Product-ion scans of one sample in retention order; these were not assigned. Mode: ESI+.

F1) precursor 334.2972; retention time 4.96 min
334.2960 100
242.2450 33
286.2715 19
227.2025 12
283.1675 9
211.1214 9
135.1235 8
235.1319 8
196.1431 7
255.1596 7
150.0701 7
189.1615 7
87.0429 6
143.0905 6
158.1241 6
253.0927 6
160.0898 5
199.0501 5

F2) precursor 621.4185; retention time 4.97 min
621.4211 100
540.0063 42
245.9382 27
558.0157 26
393.9712 20
475.9924 19
247.9328 19
477.9904 18
289.9429 14
290.9277 14
455.9862 13
413.9758 12
267.9414 12
285.9501 11
331.9533 11
415.9772 11
287.9515 11
243.9393 11

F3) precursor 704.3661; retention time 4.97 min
455.1903 100
146.0596 54
704.3715 38
310.1755 26
456.1983 24
290.1460 19
410.1696 16
274.1184 15
343.1279 15
438.1668 15
222.1843 13
224.1938 12
273.0853 12
374.2819 12
398.2039 12
682.2291 11
236.1094 11
301.0779 11

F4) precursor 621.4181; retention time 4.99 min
621.4193 100
540.0044 41
245.9357 19
393.9687 18
477.9895 16
331.9541 16
475.9964 15
558.0181 14
289.9437 13
455.9902 12
246.9208 11
247.9326 11
287.9464 10
274.9336 10
415.9737 10
413.9758 9
243.9404 8
290.9281 7

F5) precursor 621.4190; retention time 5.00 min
621.4171 100
540.0071 31
558.0178 16
245.9374 14
477.9889 14
331.9518 14
455.9878 14
393.9713 13
287.9458 11
269.9350 10
243.9386 10
247.9313 9
289.9460 7
475.9916 7
267.9409 7
413.9774 7
351.9603 7
274.9314 7

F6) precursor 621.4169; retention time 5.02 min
621.4189 100
540.0070 49
477.9875 23
558.0185 22
393.9711 20
247.9321 17
290.9269 17
455.9892 16
245.9361 16
413.9762 16
287.9465 14
246.9208 14
331.9571 14
475.9949 14
329.9558 12
243.9403 12
269.9362 12
289.9440 12

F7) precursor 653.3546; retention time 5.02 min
428.1796 100
146.0595 49
247.1071 40
653.3578 37
429.1808 33
651.3553 14
343.1250 12
265.0873 11
321.1440 10
236.1009 10
282.1135 9
118.0643 9
147.0624 9
283.1303 9
371.2320 9
384.1467 8
391.1432 8
265.1213 8

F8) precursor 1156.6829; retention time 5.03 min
1156.6804 100
669.4189 38
601.3555 30
945.5196 27
538.3240 25
946.5335 24
214.0840 23
425.2457 21
443.2471 21
367.1652 20
338.2069 19
858.4734 18
212.1676 17
488.2682 15
947.5146 15
556.3312 15
155.0718 14
539.3197 14

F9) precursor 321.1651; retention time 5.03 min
123.1161 100
321.1646 85
243.1595 55
183.1333 20
81.0681 16
263.1614 9
124.1198 9
149.1246 9
297.0490 7
93.0684 7
165.0132 7
233.2577 7
319.1973 7
117.0891 6
187.1080 6
236.1294 6
244.1639 6
161.0961 5

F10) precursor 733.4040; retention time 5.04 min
733.4119 100
466.2027 28
438.2115 21
731.3796 19
450.1853 19
400.1517 16
391.1496 16
731.3412 16
343.1270 16
387.0693 16
250.1836 15
134.0896 14
435.0965 14
687.2336 13
218.0385 13
424.2269 13
586.3462 13
212.1013 12

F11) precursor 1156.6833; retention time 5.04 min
1156.6835 100
538.3228 34
443.2513 33
669.4181 30
601.3559 27
945.5110 19
556.3295 17
425.2412 15
1139.6847 15
338.2045 14
212.1642 13
858.4994 12
281.1921 12
1138.6803 10
557.3510 10
946.5524 9
232.0874 9
541.2977 9

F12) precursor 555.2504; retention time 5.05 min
555.2452 100
553.2588 38
173.1341 28
375.1766 21
495.2248 15
553.3015 12
219.1417 10
131.0833 9
496.2001 9
305.1590 8
237.1651 8
120.0875 6
117.0682 6
496.2545 6
243.1362 6
357.2807 6
500.2336 6
420.1664 6

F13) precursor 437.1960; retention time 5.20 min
437.1910 100
120.0857 15
391.1463 14
430.1262 14
416.2066 11
425.1768 10
243.1248 10
195.0152 9
206.0926 9
432.1339 9
273.2978 8
201.1610 8
276.9991 8
388.1621 8
345.0238 8
418.2146 8
189.0355 7
315.1567 7

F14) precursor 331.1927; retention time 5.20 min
149.1298 100
107.0845 30
150.1366 29
93.0683 23
121.1019 22
85.0639 20
331.1895 13
295.2227 12
184.9049 12
122.1037 11
242.2501 11
171.0644 10
269.1729 10
286.7927 10
150.0705 10
81.0684 9
290.9620 9
79.0528 8

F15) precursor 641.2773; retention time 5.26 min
641.2762 100
199.1464 41
639.2976 33
581.2651 24
343.1326 13
259.1717 13
399.2162 11
200.1490 11
580.2816 7
105.0744 7
171.1134 6
321.1496 6
341.1661 6
260.1740 5
523.2309 5
119.0841 5
129.0725 5
330.1901 5

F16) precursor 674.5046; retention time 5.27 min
674.5073 100
359.1519 37
343.1375 34
474.2027 31
117.0893 29
293.1251 27
120.0809 23
175.1299 23
146.0581 22
671.3415 22
233.1744 21
357.1559 16
131.0691 15
657.4813 15
672.3315 15
305.1862 14
165.0395 12
360.1601 12

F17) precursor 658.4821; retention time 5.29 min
117.0900 100
175.1314 48
233.1738 40
291.2185 26
176.1345 17
357.1493 14
658.4791 13
115.0724 13
101.0932 11
655.3247 11
346.1386 11
483.3588 11
655.2770 10
351.2531 10
173.1293 10
118.0942 9
234.1786 9
595.2990 8

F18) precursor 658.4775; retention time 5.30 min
175.1335 100
117.0904 88
233.1751 44
291.2224 24
655.3094 14
115.0775 14
173.1144 9
358.1578 8
166.0874 8
357.1504 8
316.1321 8
206.7588 7
330.1902 7
234.1789 7
535.2848 7
101.0970 6
233.1491 6
350.2584 6

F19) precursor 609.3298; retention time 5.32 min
146.0607 100
384.1551 38
609.3307 36
203.0818 28
226.1796 16
607.0280 13
236.1101 12
142.1419 11
385.1668 11
145.9417 10
327.1331 10
304.1017 9
174.0607 9
293.1388 9
115.0757 9
118.0599 9
120.0808 9
414.1833 9

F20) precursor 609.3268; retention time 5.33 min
384.1541 100
146.0594 84
609.3186 72
203.0806 49
385.1565 24
282.1156 24
236.1076 20
582.3295 19
327.1357 17
265.0871 15
200.0670 14
147.0597 14
386.1653 13
239.1100 12
607.2696 12
118.0634 11
226.1750 11
433.7908 11

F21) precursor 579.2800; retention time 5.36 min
579.2837 100
339.1921 11
519.2603 10
121.0964 9
379.2384 9
459.2385 8
577.3977 8
144.0811 7
274.1869 7
119.0776 7
201.1297 7
460.2408 7
167.1062 7
416.2238 6
160.1212 6
200.1479 6
577.6441 6
279.1713 6

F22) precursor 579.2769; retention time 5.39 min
579.2772 100
459.2281 18
399.2162 17
519.2593 17
520.2468 13
577.4025 11
257.1922 10
341.2017 10
523.2609 10
521.2748 9
559.2688 9
143.0881 9
261.1854 9
338.1137 9
124.0809 9
298.1647 8
339.1960 8
460.2383 8

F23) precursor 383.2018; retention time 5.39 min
383.2043 100
85.0648 18
185.1162 17
205.1249 12
366.2962 11
107.0903 9
337.1161 9
89.0574 9
81.0721 8
97.0649 8
223.1328 8
381.1273 8
277.0094 8
155.0661 7
245.1854 7
97.1012 7
207.1049 7
98.9832 6

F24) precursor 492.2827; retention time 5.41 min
175.1477 100
415.2284 31
416.2420 14
444.1511 12
176.1482 10
119.0836 10
355.2089 10
133.1068 7
419.1786 7
296.1936 6
421.1227 6
445.1574 6
147.1185 5
375.2129 5
105.0684 5
426.1331 5
293.2188 4
445.1114 4

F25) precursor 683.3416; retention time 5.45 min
371.1638 100
357.1460 71
681.3114 46
372.1617 34
358.1522 18
353.1868 14
226.0098 11
681.4654 11
625.3103 11
624.2926 11
165.0957 10
679.4712 10
133.0887 9
155.0688 9
188.1010 9
501.2437 9
679.5707 9
680.4520 9

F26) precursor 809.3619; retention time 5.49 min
809.3597 100
689.2689 20
629.2920 15
157.0818 14
131.0835 12
742.9254 11
807.4423 11
725.3992 11
117.0685 10
768.3015 10
807.1791 10
133.1068 10
171.0112 10
185.1320 10
259.1844 9
367.2220 9
750.3417 9
141.0550 9

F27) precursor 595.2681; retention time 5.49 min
535.2491 100
417.2331 54
101.0619 35
415.2242 31
475.2216 31
515.3185 31
177.1118 29
221.1374 29
161.1293 26
593.3515 26
121.0661 25
511.0177 25
160.0604 22
533.2343 22
405.1742 21
416.2379 21
309.3104 20
536.2430 20

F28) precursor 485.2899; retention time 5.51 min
313.2749 100
314.2751 20
419.1775 13
420.1767 10
401.1580 9
442.1956 9
155.0103 7
483.2552 7
383.1613 7
437.1860 7
393.2416 6
449.2100 5
87.0442 4
99.8811 4
449.2627 4
477.1931 4
397.2224 4
384.1462 4

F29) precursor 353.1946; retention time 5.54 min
353.1946 100
293.1740 19
351.2053 8
95.0870 6
151.1490 5
91.0530 3
313.1910 3
233.1564 2
81.0721 2
149.1316 2
234.1611 2
335.2538 2
109.1062 2
97.0902 2
271.1877 2
351.2575 2
294.1771 2
324.1362 2

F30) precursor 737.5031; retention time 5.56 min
737.5040 100
297.1869 3
620.2824 2
734.5602 2
173.0807 2
215.1818 2
735.5558 2
734.3452 1
439.2093 1
635.1226 1
480.2934 1
499.2364 1
299.2331 1
415.2691 1
730.7499 1
733.5454 1
373.2408 1
461.8846 1

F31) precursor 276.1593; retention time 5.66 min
276.1606 100
260.1259 13
261.1353 10
220.0985 4
186.0929 4
203.1266 3
146.0580 3
134.9955 3
217.1966 2
202.1250 2
257.1730 2
147.0401 2
147.0663 2
160.0786 2
261.1027 2
157.1045 2
246.1143 2
201.1202 1

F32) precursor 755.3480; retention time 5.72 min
755.3461 100
753.3616 65
635.3069 38
695.3351 28
573.3067 28
751.3627 17
453.2577 16
753.5148 16
133.1004 15
515.2541 13
752.3181 13
147.1198 12
187.1463 12
451.2369 12
129.0668 12
281.0616 11
341.1975 11
694.3380 11

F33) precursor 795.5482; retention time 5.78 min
795.5491 100
793.4766 5
117.0913 4
558.3199 4
792.4362 4
454.2835 4
133.0913 4
788.4891 4
695.1173 3
775.5932 3
265.1660 3
792.5856 3
374.2180 3
675.3549 3
717.6772 3
82.0720 3
678.3743 3
683.9107 3

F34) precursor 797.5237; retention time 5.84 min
795.5437 100
797.5258 52
795.3889 4
89.0581 4
793.5613 4
677.3649 2
133.0840 2
177.1143 2
794.5765 2
795.7229 2
543.3230 1
795.2887 1
389.2519 1
793.9716 1
761.7886 1
794.4298 1
615.3831 1
732.6997 1

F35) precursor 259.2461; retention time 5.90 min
230.2485 100
259.2454 47
240.2328 36
231.2517 10
212.2392 10
241.2321 7
232.2542 2
156.1698 2
194.8379 2
85.0995 1
240.0958 1
236.7848 1
86.1050 1

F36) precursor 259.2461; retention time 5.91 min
230.2479 100
259.2466 54
240.2327 38
231.2513 15
212.2372 8
241.2338 5
85.1000 4
232.2552 2
90.0607 2
188.8316 1

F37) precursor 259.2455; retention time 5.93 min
230.2489 100
240.2321 53
259.2460 33
231.2507 20
212.2401 9
241.2350 5
213.2422 4
232.2565 3
85.1006 2
196.1710 2
253.3186 2
212.2142 1
241.2106 1

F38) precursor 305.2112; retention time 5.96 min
305.2133 100
263.1997 78
235.1676 24
217.1597 24
264.2005 16
219.1734 9
236.1730 8
161.0979 7
232.1913 6
259.1742 6
234.1958 6
241.2355 5
179.1090 5
233.1896 4
303.1476 4
147.1161 3
189.1271 3
203.1104 3

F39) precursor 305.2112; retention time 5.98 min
305.2132 100
263.2011 82
217.1598 35
219.1841 17
264.2078 16
161.0952 14
235.1721 14
203.1005 7
132.0542 6
285.3051 6
203.1683 5
159.0805 5
163.1468 5
133.0996 5
303.3109 5
147.0821 4
179.1026 4
244.1657 4

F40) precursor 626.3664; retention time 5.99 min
623.0329 100
623.3077 48
624.0273 30
624.3058 21
286.0681 15
626.3663 14
541.0048 8
443.2406 7
563.2803 7
89.0596 6
393.9798 5
292.3020 5
289.9452 5
622.0297 5
133.0820 5
243.1616 4
559.0140 4
503.2684 4

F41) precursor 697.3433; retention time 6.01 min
697.3433 100
695.3618 48
637.3251 33
635.3426 17
517.2810 15
577.3123 8
457.2539 8
575.3156 8
133.0847 7
515.2944 6
579.0280 5
578.3052 5
119.0848 5
397.2345 5
693.3657 5
695.4366 5
309.2648 4
256.2212 4

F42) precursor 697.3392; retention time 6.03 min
697.3436 100
695.3594 37
637.3172 33
517.2853 12
638.3190 12
577.3037 11
457.2608 10
578.3058 7
397.2317 7
133.0864 6
147.1170 4
315.2298 4
635.3386 4
694.3564 4
575.3383 3
455.2787 3
316.2328 3
639.3255 3

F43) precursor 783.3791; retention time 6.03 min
783.3844 100
781.3982 71
723.3596 40
721.3782 19
779.3887 15
603.3084 12
724.3591 12
341.2510 12
664.3363 11
199.1478 11
663.3456 11
133.0883 10
601.3384 10
780.4442 10
543.3011 9
661.3515 9
171.1207 9
481.2871 9

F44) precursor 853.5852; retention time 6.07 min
853.5883 100
850.6172 3
133.0801 3
849.6380 2
197.1320 2
793.3871 2
145.1022 2
849.4351 2
178.1227 2
603.8284 2
739.7627 2
261.1628 1
825.7733 1
177.1114 1
232.1346 1
699.4206 1
119.1010 1
291.2189 1

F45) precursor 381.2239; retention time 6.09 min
381.2260 100
321.2132 23
341.2085 11
359.2294 10
379.2133 10
272.9230 9
342.2222 7
177.1668 7
239.1584 6
359.1967 6
241.0920 5
319.1984 5
83.0034 5
130.0766 5
303.1602 5
368.1899 5
379.2902 5
93.0713 5

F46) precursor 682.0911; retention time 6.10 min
177.1118 100
89.0597 97
679.4606 91
682.0903 84
133.0845 73
680.4397 55
144.0770 47
221.1392 45
124.0797 42
680.0994 40
676.0707 36
146.0940 32
495.2611 28
363.1808 25
166.0877 24
121.0652 22
165.0918 22
199.1261 22

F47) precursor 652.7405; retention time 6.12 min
89.0581 100
652.7345 88
177.1119 71
133.0838 70
650.7513 56
291.2304 35
85.0996 32
651.0825 31
124.0810 27
121.0646 25
311.2097 24
451.2316 23
647.3998 22
647.0576 20
495.2540 19
166.0904 19
210.1190 19
221.1390 19

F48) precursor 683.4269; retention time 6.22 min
680.9324 100
681.4354 72
133.0854 41
177.1116 28
89.0582 22
221.1388 16
672.4244 14
291.2324 13
672.9249 9
247.2049 9
243.1533 9
265.1640 9
199.1252 9
87.0428 8
85.0999 6
165.0879 6
155.0980 6
121.0634 5

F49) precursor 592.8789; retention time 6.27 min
592.8815 100
133.0849 52
89.0593 43
177.1130 36
584.8669 28
584.3680 25
85.1002 20
291.2323 18
247.2051 16
221.1385 15
581.8885 15
155.1003 14
165.0929 13
199.1250 12
121.0633 11
521.2984 11
590.4136 11
311.2047 11

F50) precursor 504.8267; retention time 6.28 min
89.0586 100
133.0846 89
177.1128 84
121.0637 57
85.0994 45
504.8226 42
127.1459 41
496.3153 34
165.0913 32
291.2314 32
433.2398 31
166.0919 31
247.2035 29
496.8117 28
209.1179 25
221.1384 23
433.7453 21
254.1467 16

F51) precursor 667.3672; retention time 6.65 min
667.3678 100
665.3818 23
607.3427 14
547.3246 13
664.4698 10
608.3497 8
665.4755 7
487.3083 7
663.4619 5
488.3013 4
664.3935 4
545.3458 3
605.3709 3
177.1111 3
665.1117 3
428.2899 3
606.3832 3
609.3459 3

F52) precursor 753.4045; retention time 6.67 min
753.4030 100
751.5198 35
751.4193 32
693.3792 28
513.3160 16
633.3575 14
573.3318 11
694.3779 9
695.3832 9
89.0584 7
453.2909 6
691.4005 6
91.0528 5
187.1449 5
750.4168 5
157.0989 4
394.2767 4
511.3456 4

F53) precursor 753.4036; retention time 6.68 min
753.4033 100
751.4231 24
633.3632 15
573.3414 13
693.3876 12
751.5131 11
694.3845 10
513.3193 8
453.3056 8
691.4041 6
514.3195 4
750.5080 4
692.3907 3
634.3734 3
451.3180 3
751.3323 3
574.3480 3
131.0866 3

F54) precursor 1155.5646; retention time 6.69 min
1155.5586 100
1153.5815 20
1035.5170 16
1095.5342 14
976.4886 10
1151.5345 10
675.4013 9
1152.5652 9
1096.5284 8
1151.5829 8
915.4754 8
1036.5165 7
147.1142 6
855.4672 6
1093.5640 6
975.4860 5
735.4059 5
736.4188 4

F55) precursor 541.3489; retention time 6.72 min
541.3494 100
133.0846 25
89.0588 22
538.8718 17
188.1033 16
539.3635 12
210.1222 10
530.8531 8
530.3566 8
87.0447 7
155.0957 6
232.1233 5
221.1416 5
439.2441 5
85.0996 4
530.7788 4
276.1585 4
291.2270 4

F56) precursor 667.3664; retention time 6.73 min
667.3681 100
607.3484 25
665.3846 23
547.3235 17
664.4724 11
487.2979 9
608.3506 6
427.2793 6
545.3426 5
548.3262 4
664.3759 4
665.4842 4
606.3657 3
285.2536 3
605.3483 3
95.0841 3
175.1463 3
367.2628 3

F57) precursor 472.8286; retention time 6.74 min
133.0857 100
89.0578 81
221.1398 40
233.2275 40
177.1100 37
124.0770 32
307.1134 30
293.2466 30
363.1684 28
464.3109 27
251.0421 26
137.1337 26
166.0907 25
85.0989 24
149.1297 24
109.1033 24
155.0988 24
232.1272 23

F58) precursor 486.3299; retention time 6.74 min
89.0577 100
133.0861 81
177.1115 48
384.2392 31
188.1051 29
81.0673 27
155.0983 26
168.1108 23
199.0959 23
245.2255 22
210.1213 22
333.1966 21
384.7517 21
85.1003 21
175.1046 21
221.1344 19
301.7212 19
315.2926 19

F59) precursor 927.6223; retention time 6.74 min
927.6221 100
925.4740 52
923.4974 9
923.6649 8
625.3721 7
805.4482 6
863.4741 6
117.0896 5
865.4526 5
924.5029 5
565.3471 4
133.0880 4
685.3899 4
924.6539 4
89.0596 3
745.4170 3
866.4703 3
925.6083 3

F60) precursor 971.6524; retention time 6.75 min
971.6520 100
967.6997 15
968.7001 8
969.4941 8
133.0875 7
969.6567 5
913.5010 5
968.6100 4
968.5178 4
967.4982 3
969.7103 3
335.2528 3
407.2967 3
967.3867 3
893.1526 2
911.5174 2
207.1073 2
433.3206 2

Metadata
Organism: Homo sapiens
Mass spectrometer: maXis
Study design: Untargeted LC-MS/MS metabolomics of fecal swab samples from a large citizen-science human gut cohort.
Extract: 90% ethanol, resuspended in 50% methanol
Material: feces
Clinical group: unhealthy (not otherwise specified)
Study: AmericanGut3K dataset
Repository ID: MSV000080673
